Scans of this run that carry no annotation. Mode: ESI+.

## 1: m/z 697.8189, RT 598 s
695.464 48
681.440 28
679.456 39
678.119 29
651.425 27
535.346 39
505.339 40
482.822 26
475.311 31
463.289 36
460.295 28
449.272 27
447.292 46
419.266 34
410.259 28
405.248 32
361.220 33
233.180 35
175.138 58
157.128 45
133.091 50
117.096 100
115.080 49
108.090 53
99.086 41
87.049 42
81.037 31

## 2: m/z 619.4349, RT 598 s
616.898 12
616.649 15
563.375 25
558.016 29
540.007 100
505.335 27
477.992 33
477.305 12
475.994 15
463.291 11
455.991 11
447.293 32
419.267 12
405.249 14
393.975 20
389.253 28
331.957 12
233.179 16
186.127 12
175.137 34
157.127 24
117.095 52
115.080 17
108.091 36
99.085 15
87.050 29

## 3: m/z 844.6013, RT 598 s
807.999 31
796.545 19
795.542 24
791.195 49
790.861 81
790.528 96
790.197 100
737.501 30
679.460 36
621.421 48
563.378 61
505.339 48
447.296 36
389.256 37
233.177 22
186.130 25
175.136 37
157.124 23
117.096 42
99.086 17

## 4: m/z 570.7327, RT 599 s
563.385 52
505.336 85
447.295 87
438.289 48
409.269 54
389.251 71
380.253 100
371.249 38
331.208 67
313.203 37
311.315 40
284.290 49
175.137 39
117.095 47

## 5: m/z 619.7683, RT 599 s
593.388 19
563.379 26
558.018 35
540.008 100
505.337 28
477.991 38
477.305 14
475.995 17
455.990 20
453.297 14
447.295 38
419.262 15
405.249 19
393.970 14
389.251 27
331.212 13
313.202 14
233.179 15
175.138 20
157.128 22
117.096 41
115.080 16
108.090 16
99.086 21
87.049 13

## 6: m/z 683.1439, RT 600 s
681.442 44
680.447 38
679.945 31
679.696 61
679.459 75
668.437 27
663.440 36
593.386 47
563.375 32
505.335 30
463.289 33
453.293 36
419.266 46
417.267 27
395.256 34
389.253 31
361.223 30
177.117 30
175.137 99
157.126 53
133.091 46
117.096 100
115.080 59
108.091 30
99.084 44
89.066 34
87.048 45
81.036 30

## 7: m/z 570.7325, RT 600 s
563.385 89
505.340 71
503.317 46
447.293 100
409.764 51
389.248 79
372.242 47
284.290 63
283.286 57
282.285 64
233.178 54
175.137 47

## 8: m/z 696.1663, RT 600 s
693.799 24
693.464 44
693.131 100
692.795 95
692.458 64
679.462 25
639.390 15
621.419 19
563.379 21
505.335 24
454.286 15
447.295 36
432.268 15
389.256 27
313.201 14
305.162 14
233.179 24
186.130 16
175.136 28
157.126 25
133.089 18
117.095 43
115.080 26
108.090 16
99.086 29
87.049 20

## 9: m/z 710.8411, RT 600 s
708.468 20
708.141 27
707.805 80
707.470 100
707.133 70
697.442 13
683.465 12
683.125 12
682.794 15
679.461 16
621.416 26
592.381 9
563.376 26
534.846 9
534.337 19
505.337 28
476.299 15
447.289 26
418.258 11
409.271 10
389.246 19
349.187 9
175.137 19
157.126 14
133.091 10
117.096 28
115.080 15
99.085 15

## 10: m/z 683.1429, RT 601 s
680.450 41
679.692 51
679.453 78
668.194 48
621.419 43
563.378 56
505.336 75
477.301 40
447.295 72
417.267 41
389.254 51
233.178 58
175.137 94
157.127 62
137.112 44
133.089 45
117.095 100
115.080 67
108.090 48
99.086 70
87.050 68

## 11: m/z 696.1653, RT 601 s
693.794 21
693.464 34
693.130 85
692.794 100
692.461 62
679.456 19
621.417 20
570.372 13
563.379 21
512.329 21
505.334 25
483.307 14
454.288 18
447.292 24
425.263 15
409.272 14
396.245 16
389.253 22
367.227 12
313.203 13
233.178 13
186.130 13
175.137 21
157.126 16
157.106 11
133.091 16
117.095 36
99.085 16

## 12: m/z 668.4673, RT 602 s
666.436 45
665.764 42
665.449 38
664.794 31
651.427 43
649.104 42
648.767 37
621.423 38
563.373 55
505.337 39
477.309 62
447.296 47
424.273 64
419.266 74
405.250 38
389.250 54
377.217 40
347.207 36
233.180 43
186.131 34
175.137 67
157.127 86
133.090 32
117.096 100
115.081 60
108.090 94
99.085 35
87.050 55

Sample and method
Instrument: impact
Run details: run type: pooled QC; method: LC-MS C18 positive ESI, maXis Impact
